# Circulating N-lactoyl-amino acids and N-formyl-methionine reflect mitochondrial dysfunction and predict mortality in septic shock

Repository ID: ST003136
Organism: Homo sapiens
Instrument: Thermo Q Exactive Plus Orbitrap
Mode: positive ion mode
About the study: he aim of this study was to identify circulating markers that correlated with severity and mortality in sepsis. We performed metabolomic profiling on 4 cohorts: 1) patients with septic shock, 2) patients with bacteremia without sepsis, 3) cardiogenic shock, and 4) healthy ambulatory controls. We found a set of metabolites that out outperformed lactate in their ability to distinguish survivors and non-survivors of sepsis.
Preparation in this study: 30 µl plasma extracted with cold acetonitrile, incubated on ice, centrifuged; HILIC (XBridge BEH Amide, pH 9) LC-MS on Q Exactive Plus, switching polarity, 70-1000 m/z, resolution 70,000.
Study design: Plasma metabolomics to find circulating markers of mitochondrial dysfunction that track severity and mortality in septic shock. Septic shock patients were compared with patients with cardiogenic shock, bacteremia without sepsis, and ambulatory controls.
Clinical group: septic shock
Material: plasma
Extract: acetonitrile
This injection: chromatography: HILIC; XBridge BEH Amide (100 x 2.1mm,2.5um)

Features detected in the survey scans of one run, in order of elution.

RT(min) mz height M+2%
1.44 81.034 8.7e5 -
1.44 93.070 7.9e5 -
1.44 134.060 5.5e5 -
1.44 299.258 4.7e5 -
1.44 148.039 3.0e5 -
1.44 152.071 2.8e5 -
1.44 82.073 1.3e5 -
1.46 140.107 9.4e5 -
1.46 180.048 6.9e5 -
1.46 142.123 5.7e5 -
1.46 582.243 4.7e5 -
1.46 130.086 4.4e5 -
1.46 844.620 3.8e5 -
1.46 313.143 3.7e5 -
1.46 118.065 2.8e5 -
1.46 183.102 2.5e5 -
1.46 183.149 2.0e5 -
1.46 166.086 1.8e5 -
1.46 161.096 1.8e5 -
1.46 279.159 1.5e5 -
1.46 209.154 1.1e5 -
1.48 790.574 1.1e6 -
1.48 830.568 1.0e6 -
1.48 846.636 8.2e5 -
1.48 816.590 7.9e5 -
1.48 149.117 6.9e5 -
1.48 860.615 5.9e5 -
1.48 874.667 5.1e5 -
1.48 872.652 4.3e5 -
1.48 98.984 3.3e5 -
1.48 89.615 3.1e5 -
1.48 251.185 2.9e5 -
1.48 88.064 2.5e5 -
1.48 856.582 1.7e5 -
1.50 84.395 9.6e5 -
1.50 88.288 9.5e5 -
1.50 848.652 9.5e5 -
1.50 876.682 6.7e5 -
1.50 92.731 6.4e5 -
1.50 820.583 6.3e5 -
1.50 363.216 6.1e5 -
1.50 662.025 5.7e5 -
1.50 84.507 4.9e5 -
1.50 88.399 4.3e5 -
1.50 822.598 3.4e5 -
1.50 878.698 3.4e5 -
1.50 92.843 3.3e5 -
1.50 90.288 3.3e5 -
1.50 851.669 3.2e5 -
1.50 325.248 3.0e5 -
1.50 764.558 3.0e5 -
1.50 841.625 2.5e5 -
1.50 774.542 2.5e5 -
1.50 862.631 2.4e5 -
1.50 776.559 2.1e5 -
1.50 92.955 1.9e5 -
1.52 87.510 1.1e6 -
1.52 86.726 9.7e5 -
1.52 750.543 6.3e5 -
1.52 748.526 4.5e5 -
1.52 195.639 4.4e5 -
1.52 85.397 3.3e5 -
1.52 778.537 2.2e5 -
1.52 195.890 2.2e5 -
1.52 824.613 1.9e5 -
1.52 793.557 1.9e5 -
1.52 86.095 1.5e5 -
1.54 754.539 8.6e5 -
1.54 764.522 8.6e5 -
1.54 98.984 5.4e5 -
1.54 84.060 4.8e5 -
1.54 176.107 3.7e5 -
1.56 137.071 8.4e5 -
1.56 740.523 7.3e5 -
1.56 125.000 6.7e5 -
1.56 766.537 5.9e5 -
1.56 189.639 4.0e5 -
1.56 135.102 4.0e5 -
1.56 877.687 3.8e5 -
1.56 724.526 2.4e5 -
1.56 716.558 2.3e5 -
1.56 879.702 1.9e5 -
1.56 189.890 1.5e5 -
1.56 85.841 7.9e4 -
1.58 87.510 1.1e6 -
1.58 746.568 8.5e5 -
1.58 718.573 7.7e5 -
1.58 193.143 6.4e5 -
1.58 364.130 6.0e5 -
1.58 706.537 5.9e5 -
1.58 431.315 5.8e5 -
1.58 130.065 5.6e5 -
1.58 139.075 5.0e5 -
1.58 850.666 4.9e5 -
1.58 84.730 4.4e5 -
1.58 742.537 3.6e5 -
1.58 184.068 3.6e5 -
1.58 177.112 3.0e5 -
1.58 161.096 2.9e5 -
1.58 81.393 2.7e5 -
